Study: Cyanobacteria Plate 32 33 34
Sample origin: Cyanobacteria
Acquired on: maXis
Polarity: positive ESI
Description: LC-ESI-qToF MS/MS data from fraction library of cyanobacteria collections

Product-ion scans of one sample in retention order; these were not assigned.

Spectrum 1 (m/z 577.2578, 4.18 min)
429.2135: 5 | 428.2103: 20 | 411.2040: 5 | 410.2000: 8 | 342.1825: 7 | 341.1790: 29
309.1529: 4 | 189.0381: 10 | 188.0455: 13 | 187.0422: 100 | 169.0308: 5 | 150.0555: 5
127.0221: 6

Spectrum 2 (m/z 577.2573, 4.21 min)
429.2115: 11 | 428.2099: 17 | 412.1920: 8 | 411.1993: 6 | 410.1998: 12 | 342.1793: 14
341.1800: 31 | 219.0746: 7 | 189.0409: 11 | 188.0481: 7 | 187.0425: 100 | 169.0625: 6
155.0193: 6 | 127.0232: 7

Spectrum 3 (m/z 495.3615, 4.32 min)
495.3622: 100 | 464.3375: 7 | 463.3341: 22 | 394.2933: 5 | 393.2944: 26 | 377.2597: 5
307.2225: 8 | 268.2470: 11 | 267.2415: 48 | 198.1989: 5 | 197.2007: 20 | 161.0948: 4
143.0542: 5 | 111.0256: 20

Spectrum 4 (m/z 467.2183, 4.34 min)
467.2182: 100 | 465.2118: 4 | 449.2068: 6 | 313.0872: 9 | 234.1236: 7

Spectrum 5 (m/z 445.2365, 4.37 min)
429.2148: 4 | 428.2091: 10 | 341.1774: 19 | 188.0462: 8 | 187.0432: 100 | 169.0326: 4

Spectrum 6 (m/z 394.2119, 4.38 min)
394.2137: 100 | 392.2110: 7 | 392.1482: 6 | 375.2627: 8 | 348.2303: 6 | 347.2236: 11
254.0890: 7 | 251.1231: 8 | 248.2075: 12 | 247.2080: 11 | 219.2103: 6 | 198.1391: 5
156.1192: 9 | 149.0222: 5

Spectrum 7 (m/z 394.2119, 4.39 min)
394.2109: 100 | 358.2149: 4 | 347.2165: 7 | 254.0971: 5 | 247.2054: 6 | 156.1190: 7

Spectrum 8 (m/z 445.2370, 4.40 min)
429.2106: 5 | 428.2075: 13 | 341.1790: 27 | 189.0369: 6 | 188.0452: 11 | 187.0427: 100
169.0302: 9 | 127.0217: 6

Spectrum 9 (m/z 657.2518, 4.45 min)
456.2953: 8 | 455.2935: 18 | 454.2915: 100 | 428.2076: 12 | 342.2031: 8 | 332.1802: 8
327.1854: 12 | 299.1951: 24 | 228.1265: 9 | 187.0425: 19 | 172.1323: 16 | 142.0866: 13
128.0701: 23 | 114.0893: 9

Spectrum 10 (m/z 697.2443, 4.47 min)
559.2287: 6 | 542.2288: 8 | 541.2236: 53 | 485.1619: 11 | 470.1694: 12 | 469.1688: 100
468.2440: 16 | 467.2177: 12 | 388.1451: 13 | 366.1966: 5 | 307.1635: 11 | 281.1467: 5
182.0797: 6

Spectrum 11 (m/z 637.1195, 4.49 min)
637.1229: 58 | 635.2997: 7 | 467.2262: 6 | 438.0869: 8 | 201.0388: 10 | 200.0380: 94
184.0230: 8 | 183.0294: 22 | 182.0278: 100 | 164.0173: 17 | 160.0056: 7 | 157.0761: 6
141.9979: 6 | 121.1001: 8

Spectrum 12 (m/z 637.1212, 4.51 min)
637.1212: 50 | 619.1047: 6 | 467.2174: 10 | 439.0999: 6 | 438.0938: 6 | 218.0453: 6
201.0403: 8 | 200.0377: 100 | 183.0329: 8 | 182.0272: 77 | 164.0155: 4 | 136.0223: 5
129.9970: 5 | 121.1013: 6

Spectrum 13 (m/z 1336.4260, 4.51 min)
702.3120: 12 | 701.3171: 49 | 700.3151: 100 | 661.1003: 14 | 660.1050: 5 | 659.1047: 20

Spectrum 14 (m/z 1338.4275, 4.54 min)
703.3227: 5 | 702.3171: 16 | 701.3144: 59 | 700.3138: 100 | 662.0981: 12 | 661.0976: 14
660.1057: 9 | 659.1033: 24

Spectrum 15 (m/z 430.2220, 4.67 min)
430.2229: 26 | 427.2137: 7 | 402.2239: 8 | 379.2502: 6 | 275.1447: 14 | 274.1427: 41
196.1288: 8 | 188.0483: 5 | 187.0451: 8 | 183.1086: 7 | 165.1118: 7 | 164.1072: 100
112.0829: 11 | 111.0801: 12

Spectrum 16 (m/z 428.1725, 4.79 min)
428.1731: 100 | 342.1748: 6 | 274.1399: 5 | 256.0874: 5 | 254.0931: 6 | 188.0477: 4
164.1076: 4 | 125.0591: 5

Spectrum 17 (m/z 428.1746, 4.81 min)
428.1745: 100 | 402.2328: 3 | 335.7002: 3 | 294.1756: 2 | 274.1454: 4 | 255.0958: 3
254.0961: 7 | 187.0456: 3 | 175.1143: 2 | 164.1093: 5 | 147.1154: 4 | 109.1064: 4

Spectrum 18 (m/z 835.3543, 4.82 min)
433.1662: 4 | 432.1692: 15 | 431.1729: 14 | 430.1723: 78 | 429.1762: 28 | 428.1749: 100
256.0905: 5 | 254.0903: 18

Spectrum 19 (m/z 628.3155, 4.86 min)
628.3179: 34 | 515.2327: 10 | 385.1891: 6 | 325.1674: 5 | 272.1125: 6 | 254.0964: 23
245.1357: 25 | 244.1331: 100 | 230.1206: 6 | 212.0849: 11 | 195.0619: 8 | 169.0438: 8
134.0986: 14

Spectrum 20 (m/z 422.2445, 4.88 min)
422.2410: 7 | 395.2521: 36 | 394.2484: 100 | 351.2177: 10 | 345.1413: 9 | 337.2279: 14
336.2146: 18 | 335.2137: 90 | 320.1892: 16 | 279.1538: 7 | 253.1305: 11 | 251.1152: 7
238.1230: 8 | 224.0960: 10

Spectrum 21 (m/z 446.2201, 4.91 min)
446.2238: 7 | 428.2347: 5 | 426.2401: 13 | 342.1834: 9 | 341.1767: 38 | 227.0748: 4
189.0366: 9 | 188.0470: 11 | 187.0433: 100 | 175.1132: 5 | 169.0300: 5 | 156.1415: 5
127.0220: 13 | 121.0292: 8

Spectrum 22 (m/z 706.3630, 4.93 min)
706.3608: 18 | 503.2921: 23 | 502.2915: 63 | 342.2099: 26 | 341.2062: 100 | 257.1584: 15
256.1547: 53 | 216.1019: 15 | 186.1124: 7 | 168.1027: 23 | 157.1034: 10 | 156.1019: 62
142.0833: 9 | 128.1070: 26

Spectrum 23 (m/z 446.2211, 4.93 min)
343.1779: 4 | 342.1776: 9 | 341.1782: 24 | 273.1059: 5 | 226.0674: 7 | 189.0434: 5
188.0466: 6 | 187.0420: 100 | 169.0346: 6 | 155.0167: 5 | 137.1327: 4 | 127.0214: 10
121.0277: 9

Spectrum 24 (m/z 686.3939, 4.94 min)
483.3264: 27 | 482.3225: 100 | 356.2265: 7 | 355.2225: 37 | 242.1393: 19 | 211.1511: 5
210.1492: 18 | 186.1503: 9 | 142.0863: 38 | 114.0909: 10

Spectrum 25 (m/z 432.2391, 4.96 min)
432.2383: 25 | 405.2481: 5 | 404.2442: 18 | 275.1462: 4 | 274.1431: 43 | 165.1095: 12
164.1071: 100 | 149.0840: 10 | 134.0589: 5

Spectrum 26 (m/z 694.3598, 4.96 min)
694.3625: 100 | 692.3480: 8 | 550.2914: 5 | 549.2866: 15 | 489.2791: 18 | 488.2763: 57
328.1962: 15 | 327.1923: 64 | 242.1383: 42 | 216.1042: 5 | 168.1054: 5 | 143.0891: 7
142.0863: 44 | 114.0918: 14

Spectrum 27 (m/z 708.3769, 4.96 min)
708.3771: 100 | 706.3622: 5 | 549.2877: 15 | 503.2924: 7 | 502.2931: 27 | 342.2072: 12
341.2088: 29 | 256.1550: 19 | 216.1023: 12 | 196.1344: 5 | 182.0770: 9 | 168.1026: 8
156.1017: 40 | 128.1061: 7

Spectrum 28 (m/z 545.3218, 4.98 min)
545.3220: 83 | 433.2369: 20 | 432.2371: 50 | 404.2395: 10 | 342.2475: 11 | 341.2429: 29
275.1496: 8 | 274.1426: 29 | 214.1433: 21 | 186.1499: 8 | 165.1087: 14 | 164.1075: 100
149.0845: 9 | 121.0628: 12

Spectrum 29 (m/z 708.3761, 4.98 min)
708.3749: 100 | 550.2859: 6 | 549.2899: 16 | 503.2981: 25 | 502.2901: 32 | 342.2074: 10
341.2067: 29 | 256.1575: 14 | 216.1029: 12 | 186.1407: 6 | 168.1017: 16 | 156.1016: 18
143.0519: 6 | 128.1076: 12

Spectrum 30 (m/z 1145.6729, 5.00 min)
586.3365: 11 | 585.3350: 65 | 584.3343: 100 | 433.2415: 4 | 432.2379: 10

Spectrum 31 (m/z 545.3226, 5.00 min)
545.3210: 57 | 433.2404: 13 | 432.2383: 45 | 404.2435: 9 | 342.2436: 8 | 341.2415: 16
275.1472: 6 | 274.1439: 22 | 214.1425: 17 | 186.1479: 6 | 165.1105: 15 | 164.1068: 100
149.0815: 5 | 121.0646: 10

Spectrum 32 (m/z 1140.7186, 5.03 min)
585.3337: 11 | 584.3321: 100 | 562.3475: 5 | 433.2421: 6 | 432.2391: 25 | 404.2426: 5

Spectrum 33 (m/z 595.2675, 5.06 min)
429.2108: 10 | 428.2086: 37 | 410.1991: 10 | 343.1862: 6 | 342.1810: 8 | 341.1770: 42
309.1574: 4 | 256.0678: 7 | 219.0759: 7 | 208.0665: 5 | 189.0464: 4 | 188.0472: 25
187.0423: 100 | 169.0335: 10

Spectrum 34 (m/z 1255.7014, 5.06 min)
696.3628: 14 | 695.3624: 48 | 694.3607: 100 | 585.3325: 4 | 584.3287: 10

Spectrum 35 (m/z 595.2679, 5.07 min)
430.2135: 6 | 429.2108: 12 | 428.2089: 28 | 342.1840: 4 | 341.1777: 29 | 309.1495: 4
189.0371: 6 | 188.0452: 17 | 187.0424: 100 | 169.0312: 7 | 155.1417: 5 | 155.0152: 5
127.0217: 5

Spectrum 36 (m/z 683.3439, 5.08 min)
683.3417: 9 | 665.3294: 8 | 549.2828: 8 | 483.3236: 12 | 482.3222: 100 | 476.2638: 8
356.2231: 14 | 355.2210: 39 | 243.1426: 11 | 242.1372: 27 | 210.1484: 16 | 186.1476: 15
142.0864: 25 | 114.0913: 17

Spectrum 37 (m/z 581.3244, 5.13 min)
546.3221: 17 | 545.3229: 53 | 454.2293: 25 | 433.2408: 41 | 432.2371: 100 | 426.2358: 14
404.2435: 21 | 345.1986: 13 | 344.1952: 35 | 292.1563: 17 | 274.1437: 37 | 187.0429: 14
165.1086: 15 | 164.1068: 79

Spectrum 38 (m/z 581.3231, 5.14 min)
546.3239: 19 | 545.3222: 37 | 454.2298: 14 | 433.2403: 30 | 432.2384: 100 | 405.2483: 11
404.2433: 28 | 344.1953: 28 | 292.1548: 20 | 275.1469: 11 | 274.1440: 52 | 187.0408: 11
165.1090: 17 | 164.1072: 87

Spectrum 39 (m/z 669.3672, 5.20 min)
584.3200: 7 | 469.3128: 15 | 468.3077: 100 | 341.2068: 31 | 329.1802: 5 | 313.2153: 14
228.1210: 7 | 210.1486: 6 | 182.0267: 4 | 142.0860: 17 | 128.0701: 9 | 122.0951: 5
114.0914: 12

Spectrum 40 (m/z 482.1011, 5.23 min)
356.0558: 20 | 354.0609: 65 | 352.0619: 62 | 326.0649: 20 | 324.0669: 21 | 256.9899: 13
254.9918: 39 | 252.9959: 42 | 217.0183: 16 | 191.0200: 20 | 189.0227: 24 | 181.0415: 48
153.0464: 46 | 129.0482: 100

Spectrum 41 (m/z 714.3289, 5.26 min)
714.3294: 100 | 557.2410: 4 | 556.2451: 6 | 555.2362: 24 | 482.2578: 6 | 470.1873: 6
470.1600: 5 | 469.1679: 21 | 388.1421: 6 | 366.1615: 5 | 321.1781: 4 | 267.0516: 3
208.0952: 4 | 140.1049: 5

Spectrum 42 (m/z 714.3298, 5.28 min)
714.3276: 100 | 629.3203: 7 | 556.2418: 7 | 555.2354: 24 | 542.2376: 5 | 541.2116: 7
485.1587: 8 | 482.2641: 10 | 470.1737: 7 | 469.1690: 38 | 323.1718: 7 | 322.1842: 5
321.1723: 6 | 121.0649: 5

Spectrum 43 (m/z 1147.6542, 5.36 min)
588.3172: 10 | 587.3144: 34 | 586.3110: 100 | 585.3330: 29 | 584.3307: 88 | 583.3211: 4
456.2483: 4 | 237.1080: 4

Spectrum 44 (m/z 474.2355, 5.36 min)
397.2348: 5 | 342.1813: 8 | 341.1791: 17 | 188.0451: 13 | 187.0424: 100 | 169.0329: 8
155.0170: 5 | 127.0182: 5

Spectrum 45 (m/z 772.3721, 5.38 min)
772.3742: 100 | 568.3566: 11 | 566.3398: 8 | 557.2435: 7 | 555.2475: 8 | 210.1471: 10

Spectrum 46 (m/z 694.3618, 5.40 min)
694.3604: 100 | 535.2729: 13 | 489.2784: 5 | 488.2741: 15 | 464.2203: 5 | 463.2140: 21
366.1669: 5 | 335.1913: 6 | 256.1560: 19 | 196.1352: 5 | 156.1020: 5 | 142.0865: 12
134.0942: 7 | 114.0901: 8

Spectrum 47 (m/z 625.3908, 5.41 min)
625.3944: 100 | 623.3035: 3 | 623.0327: 5 | 622.4470: 2 | 622.0294: 11 | 605.4190: 3
566.2954: 3 | 551.2815: 2 | 540.0054: 2 | 355.1630: 3 | 331.9464: 2

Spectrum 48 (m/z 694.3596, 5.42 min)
694.3613: 100 | 536.2706: 8 | 535.2709: 12 | 489.2794: 9 | 488.2719: 26 | 465.2173: 6
463.2104: 18 | 366.1644: 8 | 335.1896: 7 | 328.1912: 6 | 327.1928: 7 | 299.1960: 11
256.1516: 12 | 142.0853: 12

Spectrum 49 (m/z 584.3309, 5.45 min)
584.3295: 84 | 582.3690: 68 | 581.3667: 100 | 344.1940: 14 | 274.1437: 5

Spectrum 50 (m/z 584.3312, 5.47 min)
584.3304: 50 | 582.3683: 67 | 581.3664: 100 | 454.2287: 4 | 344.1953: 5

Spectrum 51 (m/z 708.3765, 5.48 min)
708.3763: 77 | 706.3702: 22 | 705.3878: 20 | 503.2938: 26 | 502.2904: 61 | 463.2136: 20
342.2079: 25 | 341.2069: 100 | 257.1587: 16 | 256.1549: 34 | 216.1040: 13 | 182.1161: 12
142.0867: 71 | 114.0910: 35

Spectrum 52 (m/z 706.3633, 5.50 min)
706.3679: 23 | 535.2678: 7 | 503.2917: 31 | 502.2894: 80 | 342.2087: 31 | 341.2069: 100
273.0938: 9 | 257.1566: 7 | 256.1551: 61 | 216.1022: 24 | 183.0613: 12 | 143.0900: 9
142.0861: 79 | 114.0907: 27

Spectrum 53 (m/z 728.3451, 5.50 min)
728.3461: 100 | 587.2563: 5 | 570.2629: 9 | 569.2568: 15 | 526.3178: 6 | 496.2720: 7
438.2466: 5 | 371.2426: 5 | 309.1805: 5 | 280.1612: 5 | 246.1555: 5 | 158.1165: 10
152.1058: 7 | 151.1119: 6

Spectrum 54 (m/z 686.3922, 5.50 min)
484.3239: 11 | 483.3255: 42 | 482.3244: 100 | 355.2208: 36 | 332.1762: 7 | 327.2267: 10
257.1610: 6 | 256.1526: 24 | 210.1474: 10 | 196.1329: 11 | 157.1026: 10 | 156.1017: 57
142.0843: 6 | 128.1066: 16

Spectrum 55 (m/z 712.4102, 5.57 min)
509.3419: 22 | 508.3390: 93 | 381.2388: 6 | 353.2434: 7 | 325.2477: 6 | 197.1364: 12
196.1338: 100 | 187.1147: 5 | 186.1126: 31

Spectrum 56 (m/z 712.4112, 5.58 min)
509.3426: 20 | 508.3394: 75 | 381.2385: 5 | 353.2433: 7 | 325.2480: 7 | 197.1370: 10
196.1341: 100 | 186.1127: 29

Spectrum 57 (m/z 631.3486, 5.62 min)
631.3488: 12 | 379.2410: 11 | 378.2391: 45 | 255.1218: 21 | 254.1182: 100 | 244.1278: 6
227.1259: 4 | 217.1545: 5 | 215.0941: 19 | 211.1278: 8 | 210.1281: 25 | 187.0975: 6
134.0960: 14 | 132.0791: 5

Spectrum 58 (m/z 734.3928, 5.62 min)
734.3926: 100 | 731.3940: 6 | 549.2817: 9 | 400.2879: 5 | 361.2336: 7

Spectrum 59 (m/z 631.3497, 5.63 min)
631.3520: 11 | 379.2429: 14 | 378.2382: 48 | 361.2274: 11 | 272.1340: 5 | 256.1208: 7
255.1207: 21 | 254.1179: 100 | 215.0945: 27 | 211.1309: 6 | 210.1284: 27 | 187.0994: 11
135.1007: 8 | 134.0962: 25

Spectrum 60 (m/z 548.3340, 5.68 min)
548.3332: 37 | 452.2735: 6 | 341.2426: 9 | 324.2193: 16 | 226.1241: 16 | 225.1243: 100
214.1485: 6 | 211.1324: 32 | 208.0972: 69 | 207.1134: 73 | 129.0735: 7 | 128.0705: 45
98.0611: 6 | 97.0649: 28

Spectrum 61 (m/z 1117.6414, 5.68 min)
572.3226: 11 | 571.3178: 35 | 570.3157: 100

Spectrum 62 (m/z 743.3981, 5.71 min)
743.3962: 100 | 722.4145: 7 | 631.3280: 8 | 630.3198: 17 | 555.2408: 6 | 536.3317: 10
385.2104: 10 | 381.1795: 9 | 288.1533: 7 | 201.1249: 8 | 199.1175: 6 | 197.1378: 7
168.0998: 9 | 166.1211: 8

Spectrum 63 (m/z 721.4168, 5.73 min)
721.4155: 100 | 475.2599: 18 | 474.2579: 31 | 457.2462: 17 | 456.2484: 31 | 377.2105: 14
361.2362: 18 | 343.1640: 23 | 315.1669: 28 | 247.1124: 14 | 246.1118: 45 | 228.1011: 13
220.1685: 52 | 218.1168: 42

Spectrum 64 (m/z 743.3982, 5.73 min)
743.3964: 100 | 723.4475: 3 | 631.3277: 7 | 630.3135: 12 | 621.2813: 3 | 540.3593: 3
538.3149: 4 | 385.2081: 9 | 381.1787: 4 | 379.2223: 5 | 287.1696: 3 | 268.0940: 5
210.1499: 6 | 152.1034: 3

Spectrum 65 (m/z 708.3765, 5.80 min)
708.3768: 100 | 706.3983: 3 | 705.3892: 5 | 550.2833: 5 | 549.2875: 14 | 508.3382: 9
503.2874: 2 | 341.2088: 4 | 273.0968: 3 | 256.1511: 3 | 210.1453: 3 | 196.1324: 13
186.1123: 6 | 183.0609: 3

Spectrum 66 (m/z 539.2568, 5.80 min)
539.2565: 52 | 537.3378: 41 | 537.2590: 100 | 510.2432: 4 | 508.2464: 4 | 507.2443: 7
321.1640: 4

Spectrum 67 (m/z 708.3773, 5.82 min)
708.3776: 100 | 705.3815: 1 | 599.3545: 1 | 598.3392: 1 | 550.2867: 4 | 549.2871: 9
508.3382: 3 | 476.3113: 1 | 349.2066: 1 | 256.1537: 1 | 233.0707: 1 | 196.1327: 3
192.1380: 1 | 168.1386: 1

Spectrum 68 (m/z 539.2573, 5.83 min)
539.2560: 46 | 537.3400: 70 | 537.2578: 100 | 509.2439: 9 | 507.2476: 14 | 370.6578: 5
339.2256: 6

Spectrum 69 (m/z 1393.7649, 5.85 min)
712.4323: 7 | 711.4301: 14 | 710.3799: 14 | 709.3809: 44 | 708.3771: 100

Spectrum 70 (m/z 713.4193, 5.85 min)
711.4289: 100 | 710.3790: 89 | 709.3803: 47 | 599.3500: 22 | 598.3453: 43 | 551.2892: 16
509.3424: 12 | 508.3397: 53 | 501.2881: 6 | 381.2348: 8 | 353.2473: 7 | 197.1350: 8
196.1331: 49 | 186.1111: 11

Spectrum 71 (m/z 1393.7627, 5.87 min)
712.4354: 5 | 711.4297: 16 | 710.3774: 15 | 709.3792: 44 | 708.3769: 100

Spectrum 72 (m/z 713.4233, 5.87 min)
711.5170: 7 | 711.4274: 100 | 710.3806: 68 | 709.3753: 36 | 599.3522: 24 | 598.3464: 53
550.2888: 7 | 509.3391: 11 | 508.3368: 35 | 325.2470: 10 | 288.1596: 6 | 274.1404: 7
196.1332: 40 | 186.1148: 13

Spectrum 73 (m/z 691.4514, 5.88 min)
485.3307: 11 | 484.3281: 73 | 483.3260: 100 | 482.3219: 93 | 357.2267: 13 | 356.2265: 35
355.2220: 37 | 244.1440: 16 | 243.1421: 30 | 242.1393: 61 | 210.1487: 24 | 143.0889: 20
142.0865: 76 | 114.0915: 25

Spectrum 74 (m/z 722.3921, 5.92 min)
722.3925: 100 | 719.3742: 5 | 568.2957: 3 | 550.2943: 6 | 549.2869: 13 | 507.2171: 2
506.2101: 3 | 470.3047: 3 | 409.2295: 2 | 323.2393: 2 | 296.1407: 3 | 244.1342: 3
220.1706: 2 | 209.1172: 2

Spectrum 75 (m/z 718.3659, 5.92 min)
718.3671: 100 | 619.3051: 15 | 567.2893: 19 | 549.2881: 51 | 508.3365: 13 | 507.2210: 12
506.2099: 26 | 504.3007: 18 | 467.2454: 10 | 249.1602: 10 | 246.1142: 14 | 240.0766: 12
196.1332: 15 | 192.1378: 13

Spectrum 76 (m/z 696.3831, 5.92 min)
497.3411: 7 | 496.3383: 100 | 369.2388: 29 | 256.1544: 42 | 210.1494: 26 | 196.1321: 5
156.1024: 30 | 128.1065: 11

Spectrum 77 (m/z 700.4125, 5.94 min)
498.3443: 7 | 497.3427: 44 | 496.3413: 100 | 370.2421: 10 | 369.2398: 52 | 257.1583: 12
256.1560: 74 | 214.1447: 10 | 211.1523: 7 | 210.1499: 58 | 196.1337: 11 | 157.1053: 6
156.1030: 64 | 128.1076: 23

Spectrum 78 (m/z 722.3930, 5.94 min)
722.3926: 100 | 567.2993: 3 | 551.2907: 1 | 550.2902: 2 | 549.2862: 9 | 518.2871: 1
490.3283: 2 | 296.1443: 1 | 236.1245: 1 | 227.1743: 1 | 196.1347: 2 | 196.0938: 3
192.1356: 1 | 168.1365: 2

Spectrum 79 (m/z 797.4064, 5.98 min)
797.4017: 17 | 594.3369: 21 | 593.3339: 66 | 433.2534: 24 | 432.2503: 100 | 348.1996: 12
347.1962: 32 | 248.1476: 14 | 247.1448: 59 | 219.1500: 43 | 216.1018: 19 | 200.1287: 9
169.1048: 10 | 168.1022: 87

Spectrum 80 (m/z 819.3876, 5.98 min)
819.3904: 100 | 700.3028: 4 | 699.2982: 3 | 698.2981: 11 | 672.3329: 3 | 587.3253: 6
556.2324: 5 | 555.2399: 13 | 387.1825: 5 | 323.1848: 4 | 287.1363: 4

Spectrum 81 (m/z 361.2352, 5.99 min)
361.2348: 100 | 359.2360: 7 | 332.1767: 14 | 210.1462: 9 | 205.0812: 24 | 200.1286: 37
198.1321: 9 | 196.1334: 66 | 188.0532: 53 | 186.1501: 12 | 184.1326: 39 | 154.1211: 27
128.1061: 26 | 100.1091: 12

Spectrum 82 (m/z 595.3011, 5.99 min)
595.3004: 100 | 565.2885: 7 | 416.1790: 4 | 409.2450: 4 | 362.2366: 6 | 347.2209: 8
235.1440: 6 | 187.0429: 6

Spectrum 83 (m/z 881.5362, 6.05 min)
881.5366: 100 | 196.1329: 3

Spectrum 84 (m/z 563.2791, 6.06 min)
429.2202: 6 | 428.2111: 17 | 343.1761: 5 | 342.1842: 11 | 341.1785: 24 | 189.0366: 12
188.0460: 8 | 187.0430: 100 | 180.0679: 5 | 169.0317: 8 | 155.1417: 5 | 127.0229: 8
113.0597: 5

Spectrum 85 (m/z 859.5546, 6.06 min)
859.5488: 27 | 665.4357: 6 | 198.1375: 4 | 197.1367: 22 | 196.1341: 100

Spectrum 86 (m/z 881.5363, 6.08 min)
881.5356: 100 | 778.4695: 1 | 197.1376: 1 | 196.1318: 2

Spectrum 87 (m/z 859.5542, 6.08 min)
859.5505: 21 | 664.4289: 5 | 197.1355: 15 | 196.1336: 100 | 181.1074: 4

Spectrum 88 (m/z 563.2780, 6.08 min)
531.2541: 6 | 429.2085: 7 | 428.2072: 28 | 396.1867: 6 | 342.1879: 7 | 341.1765: 26
288.1205: 5 | 246.1116: 6 | 208.0958: 5 | 188.0807: 5 | 188.0424: 12 | 187.0418: 100
169.0314: 11 | 155.0189: 6

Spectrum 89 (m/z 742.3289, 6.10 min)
742.3243: 8 | 540.2466: 7 | 539.2585: 9 | 538.2609: 48 | 482.3227: 12 | 379.1771: 13
378.1772: 10 | 377.1750: 55 | 349.1762: 10 | 292.1204: 11 | 198.1217: 9 | 166.1208: 9
165.0761: 8 | 164.0741: 100

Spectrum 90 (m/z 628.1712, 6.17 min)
628.1705: 38 | 425.2630: 12 | 325.0447: 6 | 289.1281: 9 | 288.1238: 57 | 247.1181: 15
246.1118: 68 | 228.1027: 13 | 204.1006: 11 | 188.0962: 8 | 187.0972: 22 | 186.0907: 100
158.0713: 6 | 121.0644: 17

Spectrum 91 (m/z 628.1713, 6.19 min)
628.1680: 25 | 586.1658: 6 | 425.2647: 13 | 289.1247: 7 | 288.1229: 40 | 247.1169: 14
246.1125: 58 | 228.1001: 9 | 204.1016: 16 | 187.0958: 10 | 186.0908: 100 | 159.0789: 11
158.0736: 10 | 121.0645: 21
